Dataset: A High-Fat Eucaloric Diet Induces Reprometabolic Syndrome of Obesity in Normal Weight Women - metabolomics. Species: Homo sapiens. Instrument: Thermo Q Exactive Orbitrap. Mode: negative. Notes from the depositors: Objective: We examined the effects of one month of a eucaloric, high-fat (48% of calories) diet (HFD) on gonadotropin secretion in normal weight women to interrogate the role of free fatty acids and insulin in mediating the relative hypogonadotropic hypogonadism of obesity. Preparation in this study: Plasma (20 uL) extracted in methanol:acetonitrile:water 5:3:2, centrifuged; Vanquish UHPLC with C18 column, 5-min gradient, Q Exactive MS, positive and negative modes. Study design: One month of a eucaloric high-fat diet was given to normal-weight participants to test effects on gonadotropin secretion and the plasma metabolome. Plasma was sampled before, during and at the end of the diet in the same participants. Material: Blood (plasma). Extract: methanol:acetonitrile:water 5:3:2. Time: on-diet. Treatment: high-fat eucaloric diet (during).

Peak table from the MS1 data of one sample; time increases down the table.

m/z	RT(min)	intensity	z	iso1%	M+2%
242.176	3.90	3.4e4	-	-	-
255.100	3.90	2.8e4	-	-	-
221.958	3.90	3.4e5	-	-	-
222.955	3.90	1.9e5	-	-	-
100.003	3.90	1.7e5	-	-	-
163.952	3.90	1.5e5	-	-	-
130.086	3.90	1.3e5	-	-	-
228.064	3.90	8.9e4	-	-	-
189.007	3.90	8.1e4	-	-	-
325.913	3.90	7.1e4	-	-	-
202.025	3.90	7.0e4	-	-	-
104.034	3.90	5.5e4	-	-	-
168.042	3.90	5.0e4	-	-	-
608.320	3.90	4.5e4	-	-	-
84.019	3.90	4.3e4	-	-	-
236.878	3.90	4.2e4	-	-	-
116.962	3.91	4.8e4	-	-	-
339.928	3.91	4.5e4	-	-	-
162.930	3.91	3.9e4	-	-	-
118.923	3.91	2.8e5	-	-	-
199.897	3.91	4.3e4	-	-	-
198.896	3.92	2.6e5	-	-	-
292.946	3.92	7.0e4	-	-	-
66.016	3.92	4.8e4	-	-	-
135.038	3.92	4.1e4	-	-	-
257.925	3.92	3.5e5	-	-	-
197.901	3.92	2.0e5	-	-	-
274.879	3.92	1.2e5	-	-	-
98.971	3.92	8.6e4	-	-	-
310.903	3.92	7.5e4	-	-	-
352.857	3.92	5.7e4	-	-	-
292.891	3.92	5.6e4	-	-	-
144.976	3.92	4.4e4	-	-	-
210.931	3.92	3.9e4	-	-	-
254.997	3.92	3.7e4	-	-	-
130.956	3.92	3.5e4	-	-	-
311.014	3.92	2.4e4	-	-	-
72.992	3.93	2.1e5	-	-	-
176.949	3.93	2.0e5	-	-	-
234.920	3.93	1.7e5	-	-	-
276.874	3.93	1.4e5	-	-	-
203.023	3.93	9.4e4	-	-	-
261.073	3.93	5.5e4	-	-	-
173.008	3.93	3.1e4	-	-	-
290.964	3.93	2.8e4	-	-	-
342.000	3.93	2.3e4	-	-	-
300.912	3.94	4.6e4	-	-	-
208.934	3.94	2.7e4	-	-	-
312.899	3.94	5.2e4	-	-	-
210.900	3.94	4.0e4	-	-	-
240.945	3.95	4.8e4	-	-	-
242.941	3.95	3.0e4	-	-	-
175.079	3.95	2.9e4	-	-	-
102.932	3.95	2.7e4	-	-	-
192.928	3.96	5.8e4	-	-	-
223.977	3.96	5.6e4	-	-	-
243.909	3.97	2.9e5	-	-	-
217.003	3.97	2.7e5	-	-	-
289.897	3.97	6.3e4	-	-	-
188.009	3.97	5.9e4	-	-	-
142.982	3.97	4.1e4	-	-	-
157.011	3.97	3.7e4	-	-	-
172.070	3.97	3.3e4	-	-	-
235.920	3.97	2.8e4	-	-	-
140.034	3.97	2.7e4	-	-	-
73.028	3.97	2.5e5	-	-	-
188.971	3.97	2.3e5	-	-	-
206.944	3.97	1.9e5	-	-	-
207.942	3.97	1.4e5	-	-	-
146.922	3.97	7.2e4	-	-	-
149.936	3.97	7.0e4	-	-	-
130.964	3.97	6.9e4	-	-	-
174.991	3.97	6.9e4	-	-	-
193.926	3.97	5.1e4	-	-	-
178.965	3.97	4.7e4	-	-	-
188.949	3.97	3.6e4	-	-	-
129.018	3.97	3.1e4	-	-	-
113.059	3.97	2.7e4	-	-	-
160.938	3.98	2.7e5	-	-	-
232.925	3.98	2.3e5	-	-	-
161.913	3.98	2.0e5	-	-	-
275.881	3.98	1.2e5	-	-	-
137.891	3.98	9.9e4	-	-	-
208.940	3.98	8.2e4	-	-	-
224.974	3.98	6.0e4	-	-	-
244.925	3.98	5.5e4	-	-	-
230.909	3.98	3.6e4	-	-	-
191.947	3.98	3.5e4	-	-	-
164.071	3.98	3.1e4	-	-	-
171.946	3.98	3.1e4	-	-	-
215.914	3.98	2.8e4	-	-	-
197.885	3.98	2.8e4	-	-	-
202.987	3.98	2.9e5	-	-	-
158.978	3.98	1.8e5	1	15	-
132.029	3.98	1.3e5	-	-	-
162.934	3.98	1.1e5	-	-	-
103.039	3.98	7.3e4	-	-	-
199.919	3.98	5.2e4	-	-	-
162.954	3.98	4.4e4	-	-	-
238.990	3.98	3.6e4	-	-	-
118.943	3.98	3.4e4	-	-	-
199.883	3.98	3.4e4	-	-	-
138.889	3.98	3.0e4	-	-	-
108.038	3.98	3.0e4	-	-	-
190.949	3.98	2.8e4	-	-	-
162.913	3.98	2.5e4	-	-	-
139.061	3.99	5.1e4	-	-	-
203.067	3.99	4.7e4	-	-	-
123.038	3.99	4.3e4	-	-	-
212.901	3.99	3.4e4	-	-	-
134.054	3.99	3.3e4	-	-	-
242.105	3.99	2.9e4	-	-	-
215.093	3.99	2.9e4	-	-	-
77.013	3.99	2.7e4	-	-	-
242.930	3.99	2.7e4	-	-	-
137.966	3.99	2.7e4	-	-	-
315.894	4.00	2.4e4	-	-	-
116.914	4.01	2.9e4	-	-	-
182.950	4.01	3.2e4	-	-	-
234.865	4.01	2.9e4	-	-	-
241.085	4.01	2.8e4	-	-	-
229.084	4.01	2.4e4	-	-	-
135.894	4.02	2.8e5	-	-	-
132.899	4.02	1.3e5	-	-	-
206.961	4.02	3.3e4	-	-	-
226.073	4.02	2.6e4	-	-	-
158.949	4.02	2.5e4	-	-	-
200.858	4.02	1.7e5	-	-	-
316.890	4.02	7.1e4	-	-	-
122.974	4.02	5.7e4	-	-	-
199.850	4.02	5.0e4	-	-	-
234.820	4.02	4.1e4	-	-	-
102.932	4.02	2.8e4	-	-	-
116.936	4.02	2.6e4	-	-	-
98.954	4.04	8.3e4	-	-	-
77.013	4.04	2.2e4	-	-	-
217.854	4.05	4.3e5	-	-	-
196.885	4.05	2.3e5	-	-	-
218.852	4.05	1.3e5	-	-	-
211.919	4.05	9.6e4	-	-	-
117.066	4.05	7.7e4	-	-	-
258.923	4.05	4.4e4	-	-	-
201.859	4.05	4.0e4	-	-	-
176.894	4.05	3.7e4	-	-	-
244.908	4.05	2.7e4	-	-	-
215.859	4.05	2.5e4	-	-	-
317.779	4.05	6.1e4	-	-	-
297.829	4.05	3.5e4	-	-	-
207.105	4.05	2.6e4	-	-	-
204.928	4.06	3.0e4	-	-	-
199.062	4.07	4.6e4	-	-	-
215.093	4.07	3.5e4	-	-	-
147.920	4.07	3.2e4	-	-	-
229.084	4.07	2.8e4	-	-	-
170.046	4.08	3.0e4	-	-	-
174.946	4.08	3.8e5	-	-	-
214.859	4.08	1.9e5	-	-	-
316.779	4.08	1.8e5	-	-	-
292.837	4.08	1.5e5	1	18	-
153.913	4.08	3.9e4	-	-	-
138.909	4.08	3.4e4	-	-	-
226.073	4.08	3.3e4	-	-	-
212.937	4.08	3.1e4	-	-	-
243.100	4.08	3.0e4	-	-	-
189.041	4.08	2.9e4	-	-	-
99.007	4.08	2.8e4	-	-	-
179.093	4.08	2.6e4	-	-	-
158.054	4.08	2.6e4	-	-	-
121.039	4.09	4.1e5	-	-	-
175.062	4.09	2.6e5	-	-	-
236.992	4.09	2.0e5	-	-	-
189.078	4.09	1.9e5	-	-	-
133.040	4.09	1.8e5	-	-	-
178.061	4.09	1.7e5	-	-	-
154.061	4.09	1.6e5	-	-	-
161.046	4.09	1.6e5	-	-	-
173.046	4.09	1.4e5	-	-	-
187.062	4.09	1.3e5	-	-	-
337.797	4.09	1.3e5	-	-	-
90.008	4.09	1.2e5	-	-	-
179.057	4.09	1.1e5	-	-	-
137.046	4.09	1.0e5	-	-	-
196.894	4.09	9.3e4	-	-	-
288.899	4.09	8.3e4	-	-	-
342.799	4.09	7.1e4	-	-	-
196.905	4.09	6.2e4	-	-	-
132.019	4.09	6.0e4	-	-	-
232.084	4.09	5.1e4	-	-	-
276.880	4.09	4.7e4	-	-	-
177.041	4.09	4.6e4	-	-	-
293.892	4.09	4.3e4	-	-	-
96.044	4.09	4.1e4	-	-	-
341.796	4.09	3.6e4	-	-	-
150.889	4.09	3.5e4	-	-	-
188.082	4.09	3.2e4	-	-	-
241.084	4.09	3.0e4	-	-	-
276.821	4.09	2.9e4	-	-	-
131.016	4.09	2.6e4	-	-	-
285.990	4.09	1.7e5	-	-	-
338.795	4.09	1.5e5	-	-	-
111.055	4.09	1.4e5	-	-	-
78.958	4.09	1.2e5	-	-	-
256.927	4.09	8.7e4	-	-	-
274.884	4.09	8.0e4	-	-	-
168.077	4.09	7.1e4	-	-	-
290.895	4.09	5.4e4	-	-	-
176.057	4.09	4.1e4	-	-	-
372.809	4.09	3.9e4	-	-	-
307.908	4.09	3.8e4	-	-	-
154.974	4.09	3.4e4	-	-	-
299.777	4.09	3.2e4	-	-	-
314.785	4.09	3.0e4	-	-	-
198.901	4.09	2.8e4	-	-	-
132.922	4.10	2.6e5	-	-	-
334.798	4.10	1.1e5	-	-	-
339.797	4.10	9.7e4	-	-	-
270.943	4.10	7.9e4	-	-	-
160.976	4.10	6.5e4	-	-	-
167.057	4.10	5.3e4	-	-	-
242.911	4.10	4.7e4	-	-	-
196.072	4.10	4.3e4	-	-	-
169.908	4.10	4.0e4	-	-	-
272.938	4.10	3.5e4	-	-	-
168.910	4.10	3.5e4	-	-	-
133.013	4.10	3.4e4	-	-	-
143.915	4.10	3.2e4	-	-	-
247.886	4.10	3.0e4	-	-	-
240.089	4.10	2.6e4	-	-	-
186.067	4.11	3.4e4	-	-	-
160.051	4.12	1.8e5	-	-	-
88.987	4.12	1.7e5	-	-	-
166.061	4.12	1.7e5	-	-	-
151.061	4.12	9.5e4	-	-	-
112.050	4.12	9.3e4	-	-	-
149.054	4.12	5.5e4	-	-	-
162.030	4.12	5.1e4	-	-	-
115.006	4.12	4.2e4	-	-	-
116.914	4.12	3.6e4	-	-	-
212.917	4.12	3.3e4	-	-	-
92.013	4.12	3.3e4	-	-	-
178.073	4.12	3.3e4	-	-	-
195.088	4.12	3.3e4	-	-	-
133.922	4.12	3.2e4	-	-	-
164.057	4.12	3.1e4	-	-	-
130.050	4.12	2.6e4	-	-	-
88.039	4.12	2.5e4	-	-	-
204.904	4.12	5.3e4	-	-	-
113.071	4.12	4.1e4	-	-	-
136.039	4.12	2.1e4	-	-	-
202.903	4.14	3.5e4	-	-	-
130.956	4.14	2.4e4	-	-	-
193.072	4.15	1.1e5	-	-	-
117.020	4.15	7.3e4	-	-	-
207.088	4.15	5.1e4	-	-	-
201.904	4.15	3.6e4	-	-	-
138.909	4.15	3.5e4	-	-	-
122.043	4.15	2.8e4	-	-	-
148.062	4.15	2.5e4	-	-	-
111.038	4.15	2.2e4	-	-	-
140.045	4.15	2.7e5	-	-	-
237.871	4.15	2.3e5	-	-	-
234.872	4.15	2.0e5	-	-	-
119.024	4.15	1.9e5	-	-	-
340.796	4.15	1.8e5	-	-	-
139.050	4.15	1.8e5	-	-	-
112.039	4.15	1.1e5	-	-	-
210.921	4.15	8.5e4	-	-	-
149.035	4.15	7.0e4	-	-	-
336.796	4.15	7.0e4	-	-	-
176.046	4.15	6.6e4	-	-	-
147.030	4.15	5.9e4	-	-	-
190.062	4.15	5.5e4	-	-	-
158.035	4.15	5.5e4	-	-	-
172.051	4.15	5.5e4	-	-	-
185.046	4.15	4.4e4	-	-	-
286.998	4.15	4.4e4	-	-	-
159.030	4.15	4.3e4	-	-	-
220.084	4.15	4.3e4	-	-	-
218.068	4.15	3.9e4	-	-	-
208.072	4.15	3.9e4	-	-	-
223.083	4.15	3.9e4	-	-	-
145.040	4.15	3.7e4	-	-	-
246.888	4.15	3.5e4	-	-	-
165.066	4.15	3.1e4	-	-	-
188.046	4.15	3.1e4	-	-	-
262.819	4.15	2.9e4	-	-	-
196.910	4.15	2.9e4	-	-	-
198.905	4.15	2.8e4	-	-	-
153.041	4.15	2.8e4	-	-	-
192.088	4.15	2.4e4	-	-	-
215.914	4.15	2.1e4	-	-	-
206.068	4.16	2.8e4	-	-	-
153.066	4.17	5.4e4	-	-	-
217.073	4.17	4.2e4	-	-	-
221.068	4.17	3.1e4	-	-	-
183.077	4.17	2.9e4	-	-	-
187.097	4.17	2.0e4	-	-	-
184.072	4.18	3.7e4	-	-	-
99.055	4.18	2.2e4	-	-	-
164.895	4.19	3.3e5	-	-	-
98.035	4.19	1.8e5	-	-	-
169.061	4.19	1.2e5	-	-	-
182.056	4.19	6.8e4	-	-	-
122.024	4.19	4.3e4	-	-	-
142.061	4.19	4.0e4	-	-	-
94.982	4.19	2.5e4	-	-	-
233.924	4.20	2.1e4	-	-	-
152.915	4.20	1.6e4	-	-	-
100.998	4.22	1.8e5	-	-	-
181.061	4.22	1.8e4	-	-	-
185.056	4.22	1.8e4	-	-	-
94.028	4.23	1.2e5	-	-	-
84.019	4.23	9.0e4	-	-	-
85.039	4.23	5.8e4	-	-	-
94.003	4.23	5.6e4	-	-	-
84.021	4.23	4.6e4	-	-	-
69.016	4.23	4.4e4	-	-	-
123.030	4.23	3.9e4	-	-	-
126.038	4.23	2.9e4	-	-	-
134.896	4.23	2.9e4	-	-	-
114.055	4.23	2.4e4	-	-	-
123.066	4.23	2.1e4	-	-	-
240.871	4.23	3.5e5	-	-	-
161.893	4.23	3.2e5	-	-	-
158.892	4.23	3.2e5	-	-	-
238.870	4.23	2.3e5	-	-	-
152.046	4.23	2.0e5	-	-	-
236.870	4.23	1.4e5	-	-	-
135.019	4.23	1.0e5	-	-	-
124.039	4.23	5.8e4	-	-	-
167.045	4.23	4.5e4	-	-	-
181.072	4.23	4.4e4	-	-	-
209.961	4.23	4.3e4	-	-	-
108.027	4.23	3.3e4	-	-	-
188.046	4.23	2.1e4	-	-	-
182.961	4.23	2.0e4	-	-	-
101.932	4.23	1.9e4	-	-	-
194.056	4.24	4.7e4	-	-	-
209.068	4.24	3.2e4	-	-	-
207.052	4.24	2.5e4	-	-	-
115.002	4.24	2.5e4	-	-	-
183.077	4.25	2.2e4	-	-	-
272.959	4.25	2.5e4	-	-	-
100.998	4.26	8.9e4	-	-	-
131.045	4.26	3.6e4	-	-	-
260.818	4.26	2.2e4	-	-	-
129.066	4.26	1.8e4	-	-	-
272.938	4.26	1.8e4	-	-	-
208.961	4.27	2.9e5	-	-	-
144.998	4.27	5.5e4	-	-	-
152.970	4.27	5.0e4	-	-	-
256.866	4.27	2.4e4	-	-	-
195.052	4.27	2.3e4	-	-	-
134.046	4.27	2.0e4	-	-	-
198.901	4.27	1.9e4	-	-	-
372.809	4.27	1.7e4	-	-	-
239.871	4.28	1.3e5	-	-	-
242.930	4.28	2.5e4	-	-	-
222.976	4.28	3.8e5	-	-	-
242.873	4.28	1.6e5	-	-	-
240.933	4.28	1.2e5	-	-	-
254.949	4.28	8.8e4	-	-	-
194.981	4.28	7.8e4	-	-	-
159.014	4.28	5.4e4	-	-	-
230.948	4.28	2.2e4	-	-	-
256.946	4.28	2.0e4	-	-	-
255.949	4.28	1.8e4	-	-	-
166.025	4.28	1.7e4	-	-	-
134.959	4.29	6.5e4	-	-	-
100.925	4.30	2.1e4	-	-	-
180.965	4.30	9.2e4	-	-	-
210.958	4.30	5.3e4	-	-	-
130.982	4.30	4.8e4	-	-	-
159.978	4.30	2.1e4	-	-	-
131.045	4.31	3.5e4	-	-	-
185.056	4.32	1.6e4	-	-	-
116.924	4.33	9.5e4	-	-	-
183.077	4.33	2.1e4	-	-	-
201.858	4.33	1.6e4	-	-	-
99.055	4.33	1.5e4	-	-	-
241.870	4.33	1.3e4	-	-	-
259.819	4.33	1.6e4	-	-	-
181.061	4.34	1.8e4	-	-	-
140.939	4.34	1.6e4	-	-	-
210.900	4.34	1.5e4	-	-	-
276.879	4.34	1.5e4	-	-	-
241.933	4.35	2.2e4	-	-	-
101.932	4.35	1.5e4	-	-	-
172.949	4.35	1.3e4	-	-	-
244.925	4.35	2.9e4	-	-	-
114.055	4.35	1.6e4	-	-	-
136.039	4.35	1.6e4	-	-	-
196.977	4.35	1.4e4	-	-	-
253.988	4.36	1.7e4	-	-	-
184.903	4.36	1.7e4	-	-	-
256.847	4.37	2.6e4	-	-	-
199.919	4.37	1.8e4	-	-	-
198.918	4.37	1.5e4	-	-	-
253.866	4.38	1.5e4	-	-	-
185.154	4.38	1.5e4	-	-	-
